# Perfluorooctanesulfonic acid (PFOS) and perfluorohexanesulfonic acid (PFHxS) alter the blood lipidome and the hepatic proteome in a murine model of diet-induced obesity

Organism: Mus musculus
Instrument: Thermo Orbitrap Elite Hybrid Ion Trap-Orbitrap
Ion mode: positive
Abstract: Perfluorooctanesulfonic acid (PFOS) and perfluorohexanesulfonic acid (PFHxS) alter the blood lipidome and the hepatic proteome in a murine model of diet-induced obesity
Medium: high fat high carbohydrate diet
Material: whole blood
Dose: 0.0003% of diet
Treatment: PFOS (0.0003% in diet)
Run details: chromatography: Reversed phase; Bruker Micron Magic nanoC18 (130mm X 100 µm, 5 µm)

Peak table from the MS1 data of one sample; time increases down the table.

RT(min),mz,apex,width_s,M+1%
26.53,498.311,7.3e3,21,79
26.53,501.260,7.1e3,35,92
26.53,493.933,4.4e3,21,61
26.53,499.608,3.5e3,30,-
26.53,740.395,2.9e3,36,75
26.53,640.339,2.2e3,35,-
26.53,615.032,2.0e3,31,-
26.53,526.292,2.0e3,124,-
26.53,632.677,1.8e3,53,-
26.53,521.258,1.1e3,27,-
26.60,647.353,2.1e3,27,-
26.60,635.385,2.1e3,70,-
26.65,522.320,8.1e3,42,-
26.65,638.373,7.7e3,39,76
26.65,653.028,2.4e3,39,93
26.65,636.701,2.2e3,44,135
26.65,528.330,2.0e3,30,-
26.65,650.059,1.6e3,27,-
26.68,623.698,5.6e3,36,76
26.68,651.376,3.9e3,35,68
26.68,529.982,3.6e3,38,-
26.68,625.349,3.3e3,41,99
26.68,633.700,3.1e3,35,-
26.68,623.998,3.0e3,77,119
26.68,644.049,2.9e3,35,-
26.68,629.373,2.7e3,36,97
26.68,629.674,2.3e3,21,-
26.68,447.123,1.8e3,51,-
26.68,640.005,1.7e3,21,-
26.68,637.369,1.4e3,28,-
26.73,501.635,3.3e4,41,69
26.73,760.461,2.6e4,18,71
26.73,762.939,2.5e4,36,73
26.73,754.425,1.8e4,36,79
26.73,508.962,1.7e4,37,84
26.73,517.941,1.7e4,36,84
26.73,503.286,1.7e4,41,76
26.73,507.310,1.4e4,41,88
26.73,516.289,1.3e4,14,66
26.73,514.637,1.2e4,41,85
26.73,632.697,1.2e4,42,92
26.73,765.416,1.0e4,36,76
26.73,510.614,7.8e3,41,66
26.73,512.986,7.1e3,14,76
26.73,515.935,6.3e3,14,86
26.73,645.700,3.7e3,42,91
26.73,631.025,3.7e3,37,-
26.73,659.058,3.6e3,41,-
26.73,661.045,3.1e3,34,-
26.73,514.284,2.7e3,37,-
26.73,508.608,2.6e3,37,84
26.73,655.014,2.4e3,19,-
26.73,762.408,2.0e3,11,-
26.73,659.393,1.9e3,34,-
26.73,646.001,1.8e3,61,-
26.73,644.717,1.8e3,32,-
26.73,669.690,1.8e3,37,-
26.73,564.359,1.3e3,44,-
26.80,660.376,4.3e3,35,94
26.80,667.703,3.0e3,35,92
26.80,662.028,1.8e3,41,105
26.80,664.734,1.6e3,14,-
26.84,647.373,1.3e4,41,108
26.84,640.025,4.7e3,48,91
26.84,654.700,4.5e3,40,105
26.84,638.674,3.3e3,64,103
26.84,547.961,3.1e3,38,-
26.84,616.650,1.7e3,64,-
26.84,394.301,1.6e3,53,-
26.84,652.011,1.4e3,55,-
26.84,651.866,1.3e3,33,-
26.91,662.383,1.3e4,42,66
26.91,784.952,1.2e4,38,71
26.91,669.710,4.6e3,37,-
26.91,644.382,3.7e3,30,-
26.91,680.727,3.1e3,44,-
26.91,666.051,2.8e3,46,102
26.91,523.283,2.5e3,30,89
26.91,674.068,2.0e3,39,-
26.91,661.379,1.5e3,23,-
26.98,765.448,2.8e4,33,85
26.98,516.310,2.5e4,38,67
26.98,773.961,2.2e4,33,70
26.98,523.637,1.4e4,17,73
26.98,532.616,1.3e4,38,89
26.98,517.962,1.1e4,42,91
26.98,521.986,1.1e4,38,-
26.98,782.474,1.1e4,17,86
26.98,529.313,1.0e4,38,73
26.98,530.965,9.1e3,38,72
26.98,776.439,8.0e3,38,78
26.98,787.430,6.4e3,17,73
26.98,527.661,5.6e3,38,77
26.98,530.611,5.3e3,38,89
26.98,522.654,4.7e3,17,-
26.98,525.624,4.5e3,33,47
26.98,675.051,4.4e3,44,-
26.98,673.734,3.3e3,40,-
26.98,658.724,3.1e3,41,-
26.98,653.349,3.0e3,67,125
26.98,668.727,2.7e3,40,-
26.98,682.379,2.6e3,34,122
26.98,676.703,2.2e3,19,90
26.98,528.959,2.2e3,26,-
27.03,653.048,7.2e3,35,90
27.03,667.724,6.3e3,40,115
27.03,675.720,3.1e3,32,-
27.03,670.044,2.4e3,47,-
27.03,684.030,2.0e3,36,-
27.03,669.355,1.7e3,32,-
27.03,663.386,1.5e3,25,-
27.03,371.315,1.4e3,51,-
27.03,699.040,1.3e3,34,-
27.08,662.048,1.5e4,34,-
27.08,689.726,4.3e3,34,108
27.08,681.061,2.5e3,41,75
27.08,659.360,2.1e3,52,-
27.08,637.001,1.4e3,26,-
27.12,676.724,1.3e4,39,110
27.12,532.637,1.0e4,34,74
27.12,547.292,8.2e3,37,75
27.12,545.640,6.2e3,34,86
27.12,539.965,4.9e3,19,87
27.12,677.727,3.8e3,39,-
27.12,545.286,3.4e3,40,76
27.12,679.075,2.1e3,30,100
27.12,691.379,1.9e3,30,-
27.12,604.367,1.7e3,8,-
27.14,525.310,3.0e4,37,79
27.14,530.985,2.0e4,37,77
27.14,787.461,1.6e4,19,75
27.14,538.313,1.2e4,34,81
27.14,543.988,1.1e4,16,72
27.14,795.974,1.0e4,19,79
27.14,536.661,9.4e3,19,94
27.14,804.487,6.0e3,19,86
27.14,806.965,5.8e3,37,76
27.14,542.337,4.7e3,16,101
27.14,684.051,4.0e3,39,111
27.14,673.399,3.6e3,40,-
27.14,697.054,2.4e3,39,107
27.14,612.880,2.2e3,8,-
27.14,615.333,1.8e3,31,-
27.14,537.959,1.8e3,22,110
27.14,694.084,1.7e3,19,-
27.14,543.635,1.6e3,23,-
27.14,587.327,9.3e2,19,-
27.19,798.452,3.8e3,40,85
27.19,688.075,3.4e3,39,104
27.19,809.443,2.4e3,34,67
27.19,678.061,1.9e3,30,-
27.19,608.848,1.1e3,39,-
27.22,682.399,6.9e3,42,115
27.22,669.376,4.0e3,38,-
27.22,663.051,3.2e3,41,-
27.22,668.025,2.2e3,67,-
27.22,598.358,1.4e3,20,-
27.22,706.053,1.2e3,32,-
27.22,653.334,9.2e2,24,-
27.29,695.402,4.0e3,38,65
27.29,710.077,2.4e3,34,-
27.29,703.419,2.0e3,32,-
27.29,698.705,1.7e3,31,-
27.29,708.760,1.5e3,33,-
27.29,693.750,1.4e3,34,-
27.34,539.985,2.6e4,33,71
27.34,809.474,8.3e3,17,77
27.34,551.336,6.9e3,17,98
27.34,697.074,6.4e3,38,99
27.34,558.664,6.0e3,17,84
27.34,560.316,5.3e3,17,81
27.34,704.402,3.5e3,40,120
27.34,557.012,3.4e3,37,86
27.34,698.726,3.1e3,38,53
27.34,828.978,3.0e3,16,91
27.34,684.720,2.7e3,30,70
27.34,559.961,2.4e3,31,78
27.34,820.465,2.1e3,19,74
27.34,675.687,1.6e3,40,-
27.36,545.661,1.6e4,33,79
27.36,691.399,1.1e4,37,127
27.36,552.988,8.9e3,14,74
27.36,547.312,7.8e3,33,77
27.36,561.967,7.7e3,14,71
27.36,817.987,5.0e3,30,81
27.36,554.640,4.0e3,17,90
27.36,702.750,3.2e3,31,113
27.36,826.501,3.0e3,37,88
27.36,726.405,1.9e3,30,-
27.36,626.379,1.8e3,7,-
27.36,631.325,1.7e3,59,-
27.36,718.429,1.5e3,13,-
27.36,712.398,1.5e3,24,-
27.36,651.866,1.4e3,84,-
27.40,430.888,4.3e3,46,-
27.40,432.885,4.0e3,13,-
27.40,719.077,3.2e3,28,-
27.40,718.094,2.3e3,30,-
27.40,552.634,2.3e3,11,78
27.40,428.891,2.2e3,42,-
